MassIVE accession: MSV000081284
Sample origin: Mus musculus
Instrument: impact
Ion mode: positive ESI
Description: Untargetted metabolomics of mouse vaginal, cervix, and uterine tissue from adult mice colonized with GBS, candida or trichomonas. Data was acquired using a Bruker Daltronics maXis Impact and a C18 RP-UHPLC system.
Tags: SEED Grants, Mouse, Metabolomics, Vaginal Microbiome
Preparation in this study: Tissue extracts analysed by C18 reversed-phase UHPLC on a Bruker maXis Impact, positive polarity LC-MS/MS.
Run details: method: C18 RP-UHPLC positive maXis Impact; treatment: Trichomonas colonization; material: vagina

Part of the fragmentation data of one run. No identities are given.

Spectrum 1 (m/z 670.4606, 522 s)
    [670.458,1000]
    [311.258,27]
    [117.093,24]
    [667.431,24]
    [184.072,23]
    [668.425,21]
    [563.381,20]

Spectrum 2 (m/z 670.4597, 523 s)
    [670.461,1000]
    [505.331,18]
    [311.258,16]
    [447.291,15]
    [184.078,12]

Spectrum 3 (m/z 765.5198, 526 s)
    [184.074,1000]
    [765.521,314]
    [625.521,119]
    [185.077,82]
    [623.507,75]
    [762.603,70]
    [164.010,66]
    [626.528,64]
    [226.951,59]
    [146.983,50]

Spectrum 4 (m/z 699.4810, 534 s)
    [184.073,1000]
    [699.481,535]
    [311.296,181]
    [226.952,79]
    [312.297,48]

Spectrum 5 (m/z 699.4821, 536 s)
    [699.480,1000]
    [184.074,407]
    [311.295,145]
    [337.273,45]
    [696.649,40]
    [312.301,32]
    [311.259,23]
    [697.661,23]
    [226.954,21]
    [313.296,17]

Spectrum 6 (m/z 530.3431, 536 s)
    [530.341,1000]
    [527.395,357]
    [528.325,192]
    [528.396,150]
    [329.246,65]

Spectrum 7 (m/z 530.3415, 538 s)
    [530.342,1000]
    [527.396,574]
    [528.398,300]
    [528.327,166]
    [184.888,104]
    [329.243,75]

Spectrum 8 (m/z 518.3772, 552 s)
    [361.194,1000]
    [417.257,524]
    [473.321,333]
    [362.197,254]
    [305.131,223]
    [418.258,170]
    [451.377,106]
    [474.319,98]

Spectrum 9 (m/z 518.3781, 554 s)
    [361.193,1000]
    [417.257,534]
    [305.130,267]
    [473.320,223]
    [362.198,207]
    [418.263,169]
    [474.326,95]
    [451.376,63]
    [249.069,62]
    [417.200,40]

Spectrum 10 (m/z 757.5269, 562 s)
    [757.523,1000]
    [184.074,547]
    [146.981,314]
    [754.540,250]
    [571.472,249]
    [755.542,201]
    [695.466,196]
    [549.490,127]
    [572.476,93]
    [696.470,74]

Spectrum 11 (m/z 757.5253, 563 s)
    [757.523,1000]
    [184.073,550]
    [146.982,365]
    [754.538,258]
    [571.472,213]
    [695.467,159]
    [755.541,144]
    [549.489,94]
    [696.469,85]
    [550.493,58]

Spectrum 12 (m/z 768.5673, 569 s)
    [184.074,1000]
    [627.536,917]
    [628.542,459]
    [226.951,271]
    [629.544,116]
    [195.003,107]
    [185.078,107]
    [362.927,78]
    [341.307,76]
    [146.981,68]

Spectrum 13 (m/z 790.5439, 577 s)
    [184.074,1000]
    [787.048,339]
    [787.548,200]
    [649.518,165]
    [790.538,162]
    [164.009,149]
    [786.550,123]
    [605.551,112]
    [788.054,106]
    [788.623,68]

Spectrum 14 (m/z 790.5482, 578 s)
    [184.074,1000]
    [787.045,283]
    [649.520,182]
    [787.547,172]
    [164.009,169]
    [790.540,139]
    [647.508,139]
    [786.548,101]
    [605.555,90]
    [747.498,85]

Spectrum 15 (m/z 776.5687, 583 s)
    [146.982,1000]
    [721.481,816]
    [597.487,753]
    [184.074,421]
    [575.508,407]
    [385.275,321]
    [598.492,202]
    [722.486,148]
    [576.513,118]
    [86.097,112]

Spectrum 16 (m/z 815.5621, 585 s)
    [184.074,1000]
    [815.566,543]
    [812.525,264]
    [813.523,232]
    [208.000,91]
    [226.951,73]
    [185.076,70]
    [146.985,61]
    [627.541,57]
    [349.212,48]

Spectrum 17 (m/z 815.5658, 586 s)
    [184.074,1000]
    [815.568,994]
    [812.527,311]
    [813.526,256]
    [207.999,125]
    [629.552,74]
    [185.076,70]
    [146.982,62]
    [226.952,58]
    [627.542,56]

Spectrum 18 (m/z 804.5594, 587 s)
    [184.074,1000]
    [146.982,356]
    [804.558,319]
    [226.951,260]
    [621.489,229]
    [745.485,170]
    [622.492,132]
    [623.495,121]
    [746.490,120]
    [747.500,87]

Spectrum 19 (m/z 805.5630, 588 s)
    [184.074,1000]
    [146.982,327]
    [745.485,221]
    [621.493,220]
    [226.953,160]
    [747.503,151]
    [623.509,147]
    [805.554,115]
    [599.509,105]
    [622.494,93]

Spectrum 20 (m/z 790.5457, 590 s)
    [184.074,1000]
    [649.521,237]
    [164.009,226]
    [790.536,224]
    [747.504,149]
    [650.526,107]
    [605.553,106]
    [627.542,93]
    [120.966,85]
    [748.501,71]

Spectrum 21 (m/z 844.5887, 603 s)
    [844.591,1000]
    [780.557,145]
    [226.951,116]
    [265.961,96]
    [158.963,73]
    [781.555,71]
    [146.983,70]
    [721.474,65]
    [129.988,42]
    [597.487,42]

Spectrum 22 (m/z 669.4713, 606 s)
    [669.472,1000]
    [158.964,341]
    [226.952,320]
    [90.977,115]
    [311.298,77]
    [265.964,63]
    [362.928,46]
    [252.881,41]

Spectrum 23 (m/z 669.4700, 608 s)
    [669.470,1000]
    [226.952,495]
    [158.966,320]
    [90.976,95]
    [129.988,69]
    [197.978,63]
    [265.963,56]
    [667.937,48]

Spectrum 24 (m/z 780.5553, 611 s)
    [184.074,1000]
    [780.557,910]
    [146.983,692]
    [721.482,648]
    [597.489,531]
    [598.496,241]
    [575.506,239]
    [722.494,168]
    [226.953,135]
    [576.512,98]

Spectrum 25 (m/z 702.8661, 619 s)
    [226.951,1000]
    [158.963,293]
    [699.495,188]
    [362.930,140]
    [90.977,126]
    [700.000,116]
    [184.076,81]
    [699.006,80]
    [294.939,76]
    [129.986,71]

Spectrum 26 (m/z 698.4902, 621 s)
    [698.494,1000]
    [226.952,698]
    [311.296,342]
    [158.965,310]
    [696.655,160]
    [90.978,142]
    [265.963,111]
    [362.929,105]
    [696.816,69]
    [218.933,69]

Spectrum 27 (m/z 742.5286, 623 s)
    [283.264,1000]
    [742.528,863]
    [603.541,412]
    [255.231,364]
    [311.296,319]
    [340.323,221]
    [312.295,212]
    [284.266,179]
    [226.950,179]
    [265.963,162]

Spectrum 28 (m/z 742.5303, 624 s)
    [283.265,1000]
    [742.529,580]
    [340.323,315]
    [255.232,283]
    [311.298,281]
    [603.540,195]
    [226.952,175]
    [312.296,168]
    [284.268,151]
    [265.964,142]

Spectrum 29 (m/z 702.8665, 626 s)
    [226.953,1000]
    [158.966,295]
    [362.927,164]
    [265.964,95]
    [294.939,81]
    [216.921,73]
    [90.978,70]
    [227.955,68]
    [184.072,59]
    [430.920,46]

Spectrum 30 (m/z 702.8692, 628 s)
    [226.950,1000]
    [158.964,290]
    [362.931,94]
    [265.963,84]
    [90.978,63]
    [227.951,57]
    [430.919,48]
    [129.986,46]

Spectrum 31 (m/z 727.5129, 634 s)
    [727.511,1000]
    [226.953,458]
    [216.922,225]
    [648.560,200]
    [265.964,156]
    [685.437,99]
    [218.918,92]
    [320.867,81]
    [90.978,67]
    [158.961,62]

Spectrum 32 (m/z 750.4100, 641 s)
    [709.382,1000]
    [711.382,483]
    [710.387,479]
    [712.384,130]
    [226.951,74]
    [216.925,44]

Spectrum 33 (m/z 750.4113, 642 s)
    [709.384,1000]
    [711.383,505]
    [710.387,437]
    [712.385,168]
    [216.921,44]
    [226.951,44]

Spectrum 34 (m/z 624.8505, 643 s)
    [622.032,1000]
    [623.033,178]
    [226.952,126]
    [540.006,118]
    [216.923,75]
    [477.991,50]
    [158.964,42]
    [558.016,40]

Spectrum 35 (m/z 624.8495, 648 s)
    [622.031,1000]
    [623.031,135]
    [226.952,106]
    [540.007,91]
    [216.923,53]
    [158.964,40]

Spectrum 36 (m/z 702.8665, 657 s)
    [226.952,1000]
    [158.965,262]
    [362.927,195]
    [90.977,92]
    [294.941,74]
    [265.958,56]
    [226.909,53]
    [129.989,48]

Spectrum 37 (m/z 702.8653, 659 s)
    [226.952,1000]
    [158.963,260]
    [362.927,121]
    [294.940,66]
    [265.965,56]
    [227.956,44]
    [430.915,43]

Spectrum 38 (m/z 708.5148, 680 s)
    [551.333,1000]
    [607.393,925]
    [663.454,905]
    [495.270,702]
    [608.395,493]
    [664.460,417]
    [552.333,378]
    [496.269,207]
    [265.962,175]
    [609.403,160]

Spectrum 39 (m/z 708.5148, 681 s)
    [607.392,1000]
    [551.329,917]
    [663.456,835]
    [495.266,629]
    [664.459,486]
    [608.396,431]
    [552.334,424]
    [496.269,162]
    [226.953,121]
    [439.201,97]

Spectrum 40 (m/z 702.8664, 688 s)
    [226.952,1000]
    [158.964,204]
    [362.927,124]
    [90.976,114]
    [265.963,45]
    [430.919,45]

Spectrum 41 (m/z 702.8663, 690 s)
    [226.951,1000]
    [158.964,221]
    [362.928,141]
    [90.977,70]
    [294.937,49]
    [265.962,47]
    [430.911,47]

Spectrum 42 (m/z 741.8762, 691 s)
    [226.952,1000]
    [265.962,946]
    [129.987,289]
    [158.964,229]
    [401.939,120]
    [197.978,92]
    [599.506,81]
    [266.964,80]
    [294.942,76]
    [362.925,72]

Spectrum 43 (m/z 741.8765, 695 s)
    [226.952,1000]
    [265.963,964]
    [129.987,351]
    [158.965,235]
    [401.940,145]
    [362.930,108]
    [90.976,96]
    [197.974,94]
    [599.506,91]
    [266.964,76]

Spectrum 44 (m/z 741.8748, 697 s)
    [265.962,1000]
    [226.951,728]
    [401.937,164]
    [90.977,161]
    [158.965,127]
    [129.987,109]
    [362.927,105]
    [430.921,91]
    [197.975,81]
    [266.965,77]

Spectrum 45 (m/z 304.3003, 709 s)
    [304.300,1000]
    [80.050,208]

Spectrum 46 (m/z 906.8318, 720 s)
    [226.951,1000]
    [362.926,537]
    [430.914,447]
    [498.900,182]
    [265.964,137]
    [294.939,125]
    [158.964,92]
    [566.888,77]
    [227.955,67]
    [90.977,51]

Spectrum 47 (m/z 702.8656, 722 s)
    [226.952,1000]
    [158.964,264]
    [362.926,103]
    [430.913,82]
    [90.977,60]
    [294.939,53]
    [265.965,52]
    [227.956,48]

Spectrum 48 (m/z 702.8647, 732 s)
    [226.951,1000]
    [158.964,187]
    [362.926,168]
    [430.915,73]
    [90.977,66]
    [294.939,59]
    [227.955,42]

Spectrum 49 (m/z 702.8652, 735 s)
    [226.953,1000]
    [158.966,302]
    [184.074,155]
    [90.976,128]
    [288.919,97]
    [362.930,94]
    [430.915,72]
    [339.290,65]
    [216.922,61]
    [294.939,61]
